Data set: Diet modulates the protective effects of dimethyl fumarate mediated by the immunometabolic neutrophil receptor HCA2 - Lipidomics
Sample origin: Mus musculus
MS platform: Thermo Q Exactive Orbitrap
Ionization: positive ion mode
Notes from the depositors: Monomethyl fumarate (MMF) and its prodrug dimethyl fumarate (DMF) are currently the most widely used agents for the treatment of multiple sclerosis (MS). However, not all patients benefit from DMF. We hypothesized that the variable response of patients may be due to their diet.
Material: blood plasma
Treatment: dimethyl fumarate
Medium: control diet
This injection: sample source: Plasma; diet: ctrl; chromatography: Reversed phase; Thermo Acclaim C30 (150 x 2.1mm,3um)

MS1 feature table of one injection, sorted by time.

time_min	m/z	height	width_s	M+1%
1.19	656.8904	2.8e6	7	-
1.21	543.9837	1.0e7	5	67
1.21	695.4199	9.7e6	7	-
1.21	653.3702	8.4e6	12	-
1.21	752.4437	7.8e6	20	-
1.21	584.3520	7.6e6	12	-
1.21	573.3342	7.6e6	9	-
1.21	558.6591	7.3e6	12	67
1.21	628.8800	7.0e6	17	-
1.21	774.4570	6.1e6	16	50
1.21	840.4969	4.8e6	6	-
1.21	588.0107	4.1e6	14	-
1.21	562.3388	3.2e6	17	-
1.24	792.9330	9.1e6	13	-
1.24	674.8818	8.6e6	12	90
1.24	828.9718	7.4e6	12	104
1.24	525.2846	7.4e6	7	-
1.24	836.9583	6.5e6	14	69
1.24	437.2318	6.1e6	8	-
1.24	638.8428	5.8e6	10	-
1.24	880.9847	5.7e6	5	-
1.24	850.9853	5.6e6	12	143
1.24	569.3099	5.4e6	12	-
1.24	732.4061	4.3e6	17	-
1.24	514.6331	4.2e6	7	-
1.24	564.3181	3.8e6	10	-
1.24	529.6427	3.8e6	14	-
1.24	631.3571	3.2e6	13	-
1.24	721.4149	2.7e6	19	-
1.27	971.5154	1.0e7	8	74
1.27	963.5245	9.2e6	8	73
1.27	682.8688	6.1e6	13	-
1.27	993.5260	5.5e6	6	124
1.27	1611.8569	5.4e6	14	-
1.27	1595.8833	5.3e6	11	70
1.27	567.2937	4.1e6	11	-
1.27	613.3358	4.1e6	9	-
1.27	741.3869	3.2e6	10	-
1.30	1463.8056	9.9e6	13	62
1.30	1155.6245	9.5e6	10	68
1.30	1215.6244	9.0e6	9	66
1.30	619.3062	8.8e6	9	-
1.30	814.9457	8.5e6	12	39
1.30	1523.8063	7.4e6	11	81
1.30	1171.5994	6.8e6	13	73
1.30	1111.5968	6.5e6	13	-
1.30	1567.8287	6.4e6	13	-
1.30	1127.5727	6.3e6	13	-
1.30	1507.8317	5.8e6	13	111
1.30	859.4724	5.2e6	10	-
1.30	986.0412	5.0e6	11	-
1.30	1015.5405	4.8e6	13	-
1.30	1655.8827	4.7e6	16	-
1.30	829.4352	4.4e6	13	-
1.30	785.4089	3.7e6	10	-
1.30	541.2580	3.6e6	13	-
1.30	776.4334	2.8e6	17	-
1.34	771.4216	9.7e6	13	-
1.34	704.8818	7.0e6	13	-
1.34	837.9619	4.9e6	19	-
1.34	749.9104	4.8e6	13	-
1.34	661.3569	2.8e6	11	-
1.38	560.2589	5.4e6	8	-
1.43	538.2765	6.2e6	11	-
1.43	480.2745	4.3e6	11	-
1.43	400.1128	2.4e6	11	-
1.43	421.1567	2.4e6	8	-
1.43	253.0984	1.9e6	8	-
1.43	515.1564	1.9e6	11	-
1.48	533.3214	4.3e6	8	-
1.48	498.2849	4.0e6	11	-
1.48	513.1594	3.3e6	11	-
1.48	607.1581	1.6e6	10	-
1.48	797.3423	1.3e6	8	-
1.48	498.6404	1.0e6	10	-
1.52	427.2634	7.8e6	14	24
1.52	471.1847	4.9e6	10	-
1.52	495.1489	2.1e6	9	-
1.52	331.0422	1.9e6	14	-
1.52	779.3323	1.8e6	12	38
1.52	605.1612	1.8e6	10	-
1.52	369.2608	7.8e5	9	-
1.52	387.2712	6.9e5	9	-
1.52	397.1385	6.5e5	9	-
1.52	815.3091	5.6e5	9	-
1.52	621.1355	5.6e5	9	-
1.52	699.1612	5.5e5	11	-
1.52	798.5068	5.1e5	13	-
1.56	504.1683	7.4e6	9	30
1.56	490.1934	2.7e6	11	23
1.56	443.2372	1.7e6	11	30
1.56	497.1456	1.3e6	9	-
1.56	250.1757	1.1e6	9	-
1.56	321.2399	1.1e6	8	27
1.56	467.2693	1.1e6	11	-
1.56	694.2065	6.2e5	8	-
1.56	561.2753	5.9e5	11	-
1.56	864.5459	5.8e5	13	87
1.56	531.1261	5.8e5	11	-
1.56	485.1644	5.4e5	8	-
1.56	310.2328	5.1e5	8	-
1.56	361.2322	5.0e5	8	-
1.56	909.0747	4.6e5	8	-
1.56	369.2008	4.1e5	15	-
1.56	372.1289	3.8e5	8	-
1.56	482.2901	3.5e5	8	45
1.56	494.1872	3.1e5	8	-
1.56	713.1377	3.0e5	8	-
1.56	715.1333	2.9e5	10	-
1.59	512.3312	2.3e6	10	27
1.59	302.1475	1.8e6	10	19
1.59	353.2270	1.5e6	17	19
1.59	389.1543	1.2e6	10	23
1.59	464.2800	1.1e6	13	-
1.59	871.3348	8.0e5	15	49
1.59	350.1473	6.9e5	8	-
1.59	279.0912	6.6e5	8	-
1.59	405.1279	6.4e5	8	-
1.59	456.3287	6.2e5	10	-
1.59	324.1294	6.0e5	10	-
1.59	820.5208	5.6e5	10	94
1.59	501.2856	5.4e5	12	41
1.59	536.3311	5.1e5	21	-
1.59	500.3005	4.5e5	8	-
1.59	626.4012	3.7e5	5	-
1.59	429.1812	3.3e5	8	-
1.59	776.4940	3.2e5	15	83
1.59	528.1669	2.8e5	8	-
1.63	289.1048	1.1e6	12	16
1.63	335.1465	5.5e5	10	-
1.63	534.3129	4.2e5	10	-
1.63	821.5239	3.6e5	13	-
1.63	518.3204	3.4e5	10	-
1.63	591.1447	2.9e5	8	-
1.63	705.2960	2.9e5	10	-
1.63	669.3195	2.5e5	10	-
1.63	526.1699	2.4e5	8	-
1.63	866.0540	2.1e5	14	94
1.63	478.1940	2.1e5	8	-
1.63	363.1768	2.0e5	8	-
1.65	582.1956	2.9e6	12	27
1.65	603.1248	1.0e6	10	22
1.65	587.1509	8.7e5	12	-
1.65	589.1480	7.7e5	12	-
1.65	620.1689	4.2e5	10	-
1.65	607.1196	3.7e5	10	-
1.65	410.2868	3.7e5	10	-
1.65	301.0956	3.7e5	8	-
1.65	618.1722	3.4e5	12	-
1.65	566.3203	3.0e5	12	-
1.65	337.0591	2.8e5	20	-
1.65	641.0986	2.6e5	8	-
1.65	786.2078	2.4e5	10	-
1.65	558.3134	2.4e5	8	-
1.65	622.1659	2.2e5	8	-
1.65	639.1010	2.0e5	8	-
1.70	316.1630	1.6e6	12	21
1.70	586.1893	9.8e5	12	25
1.70	435.2109	4.7e5	8	-
1.70	584.3306	4.1e5	16	46
1.70	264.1936	3.7e5	10	-
1.70	338.1448	3.5e5	8	-
1.70	831.5163	3.0e5	12	-
1.70	846.5267	2.9e5	8	-
1.70	419.2371	2.8e5	10	-
1.70	538.3469	2.6e5	14	-
1.70	514.3494	2.5e5	10	-
1.70	368.2766	2.5e5	10	-
1.70	860.5337	2.3e5	16	-
1.70	769.4432	2.1e5	18	-
1.73	409.2529	1.5e6	12	24
1.73	425.2267	1.2e6	10	22
1.73	337.1019	7.9e5	10	17
1.73	761.3223	7.7e5	14	38
1.73	560.3305	7.4e5	15	39
1.73	542.3190	7.4e5	12	33
1.73	365.2745	6.9e5	8	-
1.73	753.4707	5.9e5	23	-
1.73	734.3844	5.1e5	12	55
1.73	343.2927	4.6e5	9	-
1.73	344.2769	4.1e5	10	-
1.73	611.3124	4.1e5	10	34
1.73	739.3401	3.9e5	12	50
1.73	381.2484	3.6e5	8	-
1.73	681.1498	3.0e5	11	-
1.73	755.3140	2.9e5	14	67
1.73	756.3668	2.9e5	10	-
1.73	582.3125	2.8e5	12	-
1.73	797.2985	2.8e5	12	-
1.73	799.2948	2.6e5	12	-
1.73	777.2960	2.5e5	8	-
1.73	256.2976	2.4e5	23	-
1.73	303.1202	2.2e5	14	-
1.77	379.1276	1.9e6	9	24
1.77	358.1983	1.1e6	12	25
1.77	513.2745	6.1e5	9	35
1.77	697.1240	3.5e5	11	-
1.77	367.2422	3.0e5	12	-
1.77	366.1244	2.1e5	8	-
1.77	965.3342	2.1e5	16	-
1.80	676.1946	1.6e6	12	36
1.80	674.1976	1.3e6	12	26
1.80	712.1710	2.3e5	12	-
1.80	877.5542	2.2e5	21	-
1.80	549.3313	2.1e5	9	-
1.80	665.0949	2.0e5	21	96
1.83	355.2599	9.1e5	12	24
1.83	540.3615	5.4e5	13	27
1.83	373.2704	3.2e5	12	29
1.83	703.3141	2.8e5	13	33
1.83	426.3175	2.4e5	9	-
1.83	504.3076	2.3e5	10	-
1.83	680.4389	2.1e5	25	-
1.83	679.7700	2.0e5	16	-
1.83	650.4193	2.0e5	27	37
1.86	394.2915	3.4e5	9	30
1.86	848.3685	3.3e5	13	44
1.88	853.3240	2.3e5	15	-
1.90	370.2917	8.6e5	10	21
1.90	901.0761	2.5e5	17	67
1.90	337.2318	1.9e5	12	-
1.92	856.5485	3.6e5	21	91
1.92	415.2012	3.4e5	10	29
1.92	834.5369	2.6e5	20	104
1.92	635.7442	2.5e5	16	-
1.92	490.2886	2.3e5	10	31
1.92	471.2635	2.3e5	10	28
1.92	923.0891	2.2e5	25	-
1.95	335.2161	1.9e6	10	20
1.95	351.1899	9.0e5	10	19
1.95	768.1965	7.5e5	13	34
1.95	766.1993	4.9e5	12	26
1.95	277.2137	3.4e5	12	19
1.95	878.5623	3.4e5	19	89
1.95	543.2842	2.9e5	10	38
1.95	381.2577	2.9e5	10	-
1.95	812.5224	2.7e5	21	79
2.00	439.2742	1.4e6	9	28
2.00	396.3075	3.3e5	11	27
2.08	321.2387	2.3e5	11	-
2.10	492.3052	8.3e5	14	31
2.10	365.1331	3.1e5	11	-
2.10	536.3314	3.1e5	12	31
2.10	478.3180	1.9e5	14	30
2.12	305.2452	5.6e5	11	22
2.12	716.3749	2.6e5	12	57
2.12	721.3301	2.3e5	11	36
2.12	514.2878	2.0e5	14	-
2.15	566.3210	2.4e6	11	31
2.15	588.3022	4.2e5	9	30
2.15	860.2008	2.5e5	12	-
2.15	969.5998	2.0e5	9	-
2.18	455.2698	7.1e6	9	31
2.18	564.3026	3.1e6	12	30
2.18	394.3289	1.5e6	13	26
2.18	580.2763	8.1e5	11	36
2.18	505.2295	7.9e5	12	31
2.18	422.3234	2.2e5	13	-
2.20	372.3082	1.5e6	12	26
2.20	524.3099	4.9e5	12	39
2.23	393.3059	4.7e5	9	-
2.23	371.3243	3.8e5	9	-
2.23	320.2538	2.7e5	13	-
2.26	540.3027	4.5e6	14	27
2.26	481.2294	1.2e6	11	30
2.26	556.2766	1.1e6	11	38
2.26	500.3102	9.7e5	11	28
2.26	361.2711	5.3e5	12	-
2.26	383.2012	3.4e5	7	-
2.26	389.9700	2.8e5	44	-
2.26	860.0365	2.3e5	11	-
2.26	831.1846	2.2e5	11	-
2.30	490.2872	2.2e6	12	28
2.30	739.4921	1.8e6	12	44
2.30	506.2610	6.0e5	9	-
2.30	755.9727	4.2e5	8	-
2.30	903.8129	3.4e5	12	-
2.30	934.2458	3.0e5	6	-
2.30	1094.6684	3.0e5	9	64
2.30	788.4921	2.9e5	8	-
2.30	476.2738	2.8e5	8	-
2.30	711.9489	2.5e5	14	-
2.30	480.3052	2.4e5	9	-
2.30	883.5419	2.4e5	9	-
2.30	948.9219	2.4e5	9	-
2.30	1125.3600	2.4e5	11	-
2.30	1039.6373	2.1e5	17	-
2.33	603.2887	2.2e6	12	-
2.33	471.2645	2.1e6	9	28
2.33	621.2994	1.9e6	12	39
2.33	398.3237	1.1e6	9	-
2.33	643.2811	8.3e5	10	-
2.33	450.2948	6.3e5	8	-
2.33	665.2633	5.2e5	8	-
2.33	722.9548	3.9e5	8	-
2.33	875.5461	3.7e5	9	-
2.33	958.3431	3.6e5	8	-
2.33	903.5616	3.1e5	17	-
2.33	880.5402	2.7e5	8	-
2.33	778.2385	2.1e5	11	-
2.33	963.5958	2.1e5	17	-
2.36	506.3208	5.9e5	10	-
2.36	744.9673	5.0e5	8	-
2.36	870.0367	4.2e5	6	-
2.40	606.2917	7.8e6	11	28
2.40	531.2451	6.5e6	11	-
2.40	516.3030	4.5e6	14	30
2.40	457.2296	1.2e6	8	-
2.40	532.2766	9.8e5	11	-
2.40	903.3086	7.5e5	8	-
2.40	935.3187	7.2e5	6	-
2.40	957.2583	6.7e5	6	-
2.43	550.3258	8.7e6	13	32
2.43	1083.6311	4.9e6	7	62
2.43	1035.6339	3.7e6	13	57
2.43	476.3105	2.5e6	10	-
2.43	884.8881	1.5e6	10	-
2.43	928.2440	1.1e6	7	142
2.43	796.4978	1.0e6	11	-
2.48	512.3318	8.8e6	15	-
2.48	1037.6504	8.3e6	10	49
2.48	1013.6513	7.7e6	15	63
2.48	1059.6308	2.8e6	10	-
2.48	902.8072	1.9e6	10	-
2.48	913.2350	1.7e6	13	114
2.53	507.2456	6.2e6	13	-
2.53	526.2901	4.1e6	13	-
2.53	1125.6209	2.9e6	10	-
2.53	825.5150	1.5e6	24	-
2.57	1628.9761	6.9e6	10	66
2.57	1345.8175	4.1e6	12	-
2.57	1101.6234	3.0e6	12	-
2.61	1078.6256	4.7e6	14	-
2.61	1025.6508	2.4e6	27	-
2.65	502.2895	6.9e6	12	-
2.65	1604.9780	6.6e6	12	122
2.65	1558.9952	6.4e6	10	-
2.65	1333.8158	5.8e6	9	-
2.65	1074.1519	3.0e6	10	-
2.65	1021.6207	2.8e6	14	-
2.65	869.2069	1.7e6	29	174
2.65	825.1808	1.5e6	19	-
2.67	1001.6523	8.6e6	10	42
2.67	1321.3145	3.9e6	10	152
2.67	560.2953	1.5e6	9	-
2.73	298.3446	6.2e6	12	-
2.73	1077.6222	5.4e6	11	-
2.73	1062.1510	4.3e6	16	-
2.73	571.3550	4.1e6	25	-
2.73	1322.8184	3.9e6	10	-
2.73	881.8001	2.3e6	26	-
2.78	478.2898	7.7e6	12	27
2.78	558.2917	7.0e6	14	-
2.78	399.2069	5.0e6	10	-
2.78	1023.6353	2.3e6	23	-
2.80	789.2452	2.6e6	15	73
2.80	811.2581	2.2e6	15	-
2.80	788.9945	1.9e6	15	125
2.80	723.7086	1.8e6	15	-
2.80	1050.6482	1.3e6	9	-
2.80	1046.6527	1.1e6	12	-
2.80	814.5005	9.5e5	15	-
2.84	508.3360	8.0e6	12	27
2.84	767.2327	3.7e6	26	55
2.84	778.2390	3.1e6	23	34
2.84	777.9877	2.3e6	12	88
2.84	679.4314	2.1e6	37	-
2.84	822.5154	2.0e6	18	-
2.84	822.2649	1.7e6	12	73
2.84	689.9363	1.6e6	18	-
2.84	712.7021	1.4e6	12	-
2.84	800.0015	1.4e6	12	157
2.84	1037.3091	8.8e5	12	-
2.89	734.2129	3.8e6	21	-
2.89	712.4514	3.0e6	15	-
2.89	744.9682	2.6e6	18	135
2.89	679.1801	2.1e6	14	-
2.89	1002.2901	1.6e6	18	125
2.89	1532.9774	1.6e6	11	-
2.89	811.0065	1.1e6	15	-
2.89	752.4736	1.0e6	14	-
2.89	1036.6395	1.0e6	15	-
2.93	400.3388	6.7e6	11	-
2.93	534.2915	4.9e6	17	27
2.93	886.2310	4.1e6	30	-
2.93	1081.6317	3.5e6	11	-
2.93	756.2260	3.2e6	30	31
2.93	733.9622	2.6e6	18	131
2.93	766.9824	2.3e6	21	-
2.93	528.3404	2.3e6	15	-
2.93	800.2531	2.2e6	18	59
2.93	905.5679	1.7e6	11	-
2.93	1016.9661	1.7e6	15	-
2.93	659.4264	1.6e6	15	-
2.93	959.9417	1.6e6	21	-
2.93	644.4165	1.5e6	14	-
2.93	987.2823	1.4e6	15	246
2.93	701.9474	1.3e6	14	-
2.93	688.4426	1.3e6	12	-
2.93	746.4777	1.1e6	15	-
